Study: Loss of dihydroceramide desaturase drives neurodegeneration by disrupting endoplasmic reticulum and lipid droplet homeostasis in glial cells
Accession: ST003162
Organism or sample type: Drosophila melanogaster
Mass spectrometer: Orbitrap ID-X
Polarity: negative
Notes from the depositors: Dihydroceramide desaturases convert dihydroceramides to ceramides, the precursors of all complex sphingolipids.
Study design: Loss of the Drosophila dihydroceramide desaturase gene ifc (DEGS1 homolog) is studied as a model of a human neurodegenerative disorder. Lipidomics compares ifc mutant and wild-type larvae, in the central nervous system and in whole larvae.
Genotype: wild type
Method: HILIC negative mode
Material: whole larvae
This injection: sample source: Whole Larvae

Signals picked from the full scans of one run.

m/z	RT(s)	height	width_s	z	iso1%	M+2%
365.051	360	2.2e4	9	-	-	-
256.096	360	1.6e4	6	-	-	-
247.094	360	1.6e4	6	1	10	-
307.081	360	2.0e4	5	-	-	-
180.067	361	9.4e4	4	-	-	-
113.036	361	5.9e4	2	-	-	-
130.087	361	9.5e4	5	-	-	-
167.021	361	6.4e4	4	1	5	-
173.011	361	1.5e4	2	-	-	-
966.948	362	1.3e4	7	2	107	-
78.959	362	7.5e4	2	-	-	-
118.051	362	6.7e4	2	-	-	-
215.033	362	1.8e4	4	-	-	-
478.091	362	1.2e4	4	-	-	-
130.087	363	8.8e4	1	-	-	-
91.022	363	8.6e4	10	-	-	-
127.051	363	6.6e4	2	-	-	-
76.970	363	6.4e4	24	-	-	-
96.977	363	2.0e4	12	-	-	-
326.076	363	1.4e4	8	-	-	-
112.052	363	5.3e4	4	-	-	-
817.175	363	2.4e4	6	1	42	-
96.970	364	3.3e4	8	-	-	-
344.023	364	1.3e4	2	-	-	-
160.061	365	1.4e4	8	-	-	-
196.062	366	7.9e4	8	1	10	-
794.159	366	2.3e4	6	1	29	-
73.568	366	1.2e4	7	-	-	-
540.056	366	5.9e4	7	1	18	-
112.052	366	4.7e4	9	-	-	-
344.023	366	3.3e4	7	-	-	-
132.043	366	1.2e4	7	-	-	-
78.959	367	1.6e5	4	-	-	-
114.020	367	6.1e4	11	1	6	-
365.002	367	1.4e4	9	-	-	-
173.490	367	1.2e4	2	-	-	-
663.108	367	6.0e4	4	1	29	-
96.970	367	3.7e4	2	-	-	-
152.996	367	3.2e4	10	-	-	-
167.044	367	3.1e4	12	-	-	-
346.056	367	2.6e4	3	-	-	-
345.024	367	1.6e4	6	-	-	-
808.174	368	1.4e5	6	1	31	8
834.119	368	1.1e5	6	1	33	12
109.041	368	2.2e4	10	-	-	-
339.057	368	2.0e4	6	-	-	-
515.035	368	1.4e4	6	-	-	-
387.129	368	1.4e4	3	-	-	-
368.075	368	1.2e4	6	-	-	-
317.075	368	2.1e4	8	-	-	-
810.140	368	1.4e4	5	-	-	-
121.041	368	2.2e4	16	-	-	-
78.959	369	1.6e5	5	-	-	-
173.488	369	2.7e4	5	-	-	-
313.113	369	1.4e4	8	-	-	-
96.970	369	5.2e4	3	-	-	-
146.046	370	1.6e5	4	-	-	-
91.022	370	7.9e4	3	-	-	-
85.030	370	8.5e4	3	-	-	-
146.059	370	5.8e4	9	-	-	-
357.104	370	1.8e4	6	-	-	-
131.049	370	1.5e4	7	-	-	-
387.129	370	1.5e4	5	-	-	-
171.011	371	3.7e4	5	-	-	-
102.028	371	2.0e4	12	-	-	-
171.013	371	1.7e4	5	-	-	-
99.020	371	5.8e4	5	-	-	-
84.046	371	1.2e4	10	-	-	-
85.030	372	1.1e5	4	1	5	-
319.043	372	8.1e4	8	-	-	-
173.489	372	3.2e4	5	-	-	-
810.143	372	2.4e4	4	-	-	-
685.140	372	1.8e4	5	-	-	-
317.076	372	1.4e4	3	-	-	-
495.045	372	2.4e4	2	-	-	-
670.243	372	2.0e4	2	-	-	-
357.103	372	1.6e4	10	-	-	-
855.242	373	1.6e4	4	-	-	-
103.040	373	2.0e5	8	-	-	-
302.057	373	5.5e4	6	-	-	-
145.065	373	4.5e4	4	-	-	-
502.111	373	3.2e4	3	1	15	-
496.179	373	2.2e4	3	-	-	-
495.042	373	2.2e4	6	-	-	-
526.089	373	1.8e4	4	-	-	-
187.109	373	1.3e4	9	-	-	-
193.035	373	1.2e4	15	-	-	-
489.147	374	1.7e5	5	1	21	-
354.072	374	5.8e4	4	1	11	-
696.192	374	4.9e4	5	1	32	-
473.164	374	4.9e4	6	1	18	-
665.147	374	2.4e4	5	-	-	-
171.011	374	1.5e4	2	-	-	-
169.012	374	1.5e4	8	-	-	-
829.296	374	1.2e4	4	-	-	-
328.128	374	1.3e5	7	1	12	-
672.212	374	6.9e4	4	1	27	-
670.247	374	6.6e4	5	1	27	-
112.052	374	4.5e4	2	-	-	-
683.226	374	4.1e4	2	1	37	-
